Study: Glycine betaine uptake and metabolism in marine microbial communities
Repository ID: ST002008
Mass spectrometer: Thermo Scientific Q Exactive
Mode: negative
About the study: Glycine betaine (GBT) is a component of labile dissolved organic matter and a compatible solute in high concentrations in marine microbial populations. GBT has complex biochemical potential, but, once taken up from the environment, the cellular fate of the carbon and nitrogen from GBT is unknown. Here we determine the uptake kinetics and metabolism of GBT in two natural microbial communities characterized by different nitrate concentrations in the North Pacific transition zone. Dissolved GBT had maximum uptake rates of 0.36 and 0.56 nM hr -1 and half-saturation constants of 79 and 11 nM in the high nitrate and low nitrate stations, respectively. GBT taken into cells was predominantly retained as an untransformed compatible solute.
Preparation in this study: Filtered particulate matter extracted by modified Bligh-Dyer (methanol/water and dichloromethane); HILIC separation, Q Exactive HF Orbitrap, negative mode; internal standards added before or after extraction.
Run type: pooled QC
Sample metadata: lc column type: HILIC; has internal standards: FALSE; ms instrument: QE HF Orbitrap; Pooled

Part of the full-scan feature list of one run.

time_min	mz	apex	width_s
17.63	161.046	3.8e5	6
17.63	121.040	3.7e5	5
17.63	138.066	3.5e5	8
17.63	210.078	2.9e5	10
17.63	216.089	2.8e5	6
17.63	160.051	2.8e5	13
17.63	173.082	2.6e5	15
17.63	94.029	2.5e5	4
17.63	201.078	2.5e5	17
17.63	166.061	2.5e5	8
17.63	96.056	2.4e5	6
17.63	119.024	2.3e5	8
17.63	89.013	2.2e5	8
17.63	120.019	2.1e5	12
17.63	191.057	1.9e5	24
17.63	161.082	1.7e5	9
17.63	174.066	1.7e5	8
17.63	164.082	1.7e5	14
17.63	204.088	1.6e5	8
17.63	117.019	1.5e5	12
17.63	199.062	1.5e5	8
17.63	156.056	1.4e5	8
17.66	108.019	6.0e5	6
17.66	65.997	3.6e5	12
17.66	61.027	3.1e5	10
17.66	152.046	2.6e5	5
17.66	67.029	1.8e5	6
17.66	139.050	1.7e5	13
17.66	127.050	1.5e5	12
17.68	162.959	8.4e4	7
17.69	214.080	1.8e5	26
17.73	122.966	8.6e4	7
17.74	206.952	1.6e5	30
17.74	61.998	1.6e5	7
17.76	60.974	1.7e5	27
17.77	346.877	8.5e4	7
17.79	122.035	8.8e5	7
17.79	159.067	7.4e5	4
17.79	175.062	6.7e5	7
17.79	157.051	6.3e5	10
17.79	162.066	5.9e5	4
17.79	147.067	5.4e5	4
17.79	95.024	5.4e5	8
17.79	107.024	5.3e5	8
17.79	186.078	4.8e5	16
17.79	123.055	4.7e5	10
17.79	121.040	4.7e5	7
17.79	189.077	4.6e5	7
17.79	187.062	4.1e5	6
17.79	133.040	3.8e5	5
17.79	160.051	3.6e5	4
17.79	116.024	3.3e5	8
17.79	190.073	3.3e5	6
17.79	146.035	3.1e5	6
17.79	146.071	2.9e5	8
17.79	135.055	2.8e5	5
17.79	228.089	2.5e5	15
17.79	96.056	2.1e5	9
17.79	150.030	1.7e5	17
17.79	123.019	1.7e5	10
17.79	133.059	1.5e5	8
17.79	179.056	9.4e4	8
17.80	90.008	4.6e5	6
17.80	172.062	3.8e5	8
17.80	201.078	2.2e5	17
17.80	213.089	1.7e5	8
17.80	96.969	1.2e5	10
17.82	101.034	1.2e5	14
17.84	60.870	6.2e5	8
17.84	76.003	2.9e5	8
17.84	94.029	1.4e5	8
17.84	214.933	1.2e5	27
17.84	127.050	1.1e5	8
17.85	76.969	1.2e5	6
17.85	112.998	1.2e5	7
17.85	123.901	1.0e5	16
17.88	60.978	2.0e5	40
17.88	134.981	9.5e4	11
17.93	227.910	1.9e5	10
17.95	61.027	2.6e5	28
17.95	165.019	1.3e5	29
17.95	101.023	1.0e5	16
17.96	61.017	7.6e5	8
17.96	112.998	8.6e4	7
17.98	134.035	9.0e5	4
17.98	95.024	6.7e5	5
17.98	124.050	6.6e5	4
17.98	82.040	6.2e5	8
17.98	123.055	5.8e5	5
17.98	108.019	5.7e5	8
17.98	110.035	4.9e5	4
17.98	97.040	4.8e5	4
17.98	149.046	4.6e5	4
17.98	161.046	3.6e5	4
17.98	69.008	2.9e5	5
17.98	67.029	2.8e5	13
17.98	152.046	2.6e5	27
17.98	108.056	2.1e5	7
17.98	140.045	1.8e5	8
17.98	225.089	1.5e5	8
17.98	110.024	1.4e5	13
17.98	174.067	1.3e5	9
17.98	161.082	1.3e5	8
17.98	117.018	1.2e5	17
17.98	203.928	1.1e5	6
17.98	101.034	1.1e5	11
17.99	88.003	1.4e5	6
17.99	72.992	9.9e4	5
18.01	249.970	1.3e5	30
18.04	265.910	1.6e5	14
18.04	89.023	1.1e5	11
18.06	60.982	7.7e5	7
18.06	272.924	1.7e5	36
18.06	236.914	1.2e5	7
18.06	123.901	1.2e5	25
18.07	61.027	2.4e5	27
18.07	132.019	9.1e4	8
18.10	89.013	2.0e5	17
18.10	120.019	1.6e5	25
18.10	61.010	1.3e5	9
18.12	108.055	1.5e5	17
18.14	96.969	1.3e5	11
18.14	60.973	1.2e5	8
18.17	90.009	6.4e5	5
18.17	214.080	2.1e5	27
18.17	112.998	1.3e5	12
18.17	84.008	1.2e5	10
18.17	183.067	1.0e5	7
18.17	200.093	9.7e4	6
18.17	174.078	9.6e4	8
18.18	322.918	8.4e4	8
18.20	256.911	1.6e5	21
18.23	134.981	1.4e5	12
18.24	185.083	1.5e5	6
18.24	190.974	1.1e5	24
18.26	67.029	2.1e5	13
18.26	60.978	1.7e5	26
18.26	135.030	1.7e5	11
18.28	92.049	1.6e5	68
18.28	88.003	1.2e5	24
18.28	315.884	8.1e4	6
18.31	160.062	1.8e5	12
18.31	127.050	1.8e5	8
18.31	193.073	1.8e5	7
18.31	101.023	1.3e5	10
18.31	179.057	1.2e5	17
18.31	214.933	1.1e5	5
18.31	80.010	1.0e5	15
18.31	135.066	9.7e4	8
18.32	213.073	1.7e5	8
18.32	286.888	1.1e5	10
18.32	115.014	9.1e4	8
18.34	134.035	7.6e5	10
18.34	201.078	1.6e5	11
18.34	123.019	1.5e5	28
18.34	228.089	1.4e5	18
18.34	191.093	1.3e5	18
18.34	178.061	1.3e5	7
18.34	119.060	9.7e4	20
18.36	60.869	5.5e5	13
18.36	134.071	2.6e5	10
18.36	216.089	2.3e5	9
18.36	183.067	1.5e5	9
18.36	200.094	1.0e5	7
18.36	102.055	9.7e4	18
18.37	256.911	1.8e5	40
18.40	249.970	1.7e5	25
18.43	60.870	6.4e5	13
18.43	133.984	1.1e5	17
18.45	61.017	7.6e5	9
18.45	61.027	3.2e5	26
18.45	72.992	1.6e5	18
18.46	214.933	1.2e5	8
18.46	339.904	1.2e5	25
18.46	76.969	9.9e4	8
18.48	61.017	7.4e5	16
18.48	61.004	5.8e5	3
18.48	164.082	1.6e5	15
18.50	68.013	9.2e5	8
18.50	82.029	6.5e5	9
18.50	82.040	5.7e5	10
18.50	76.990	3.3e5	207
18.50	227.909	1.9e5	26
18.51	105.045	9.4e5	10
18.51	90.009	8.9e5	11
18.51	157.051	8.3e5	15
18.51	133.051	8.2e5	7
18.51	150.066	7.5e5	10
18.51	159.067	7.2e5	19
18.51	162.066	7.2e5	15
18.51	189.077	6.4e5	5
18.51	110.035	6.4e5	5
18.51	186.078	6.4e5	9
18.51	149.046	6.3e5	5
18.51	121.040	6.0e5	11
18.51	160.051	5.7e5	5
18.51	147.067	5.7e5	13
18.51	137.035	4.8e5	8
18.51	119.024	4.8e5	8
18.51	172.062	4.8e5	7
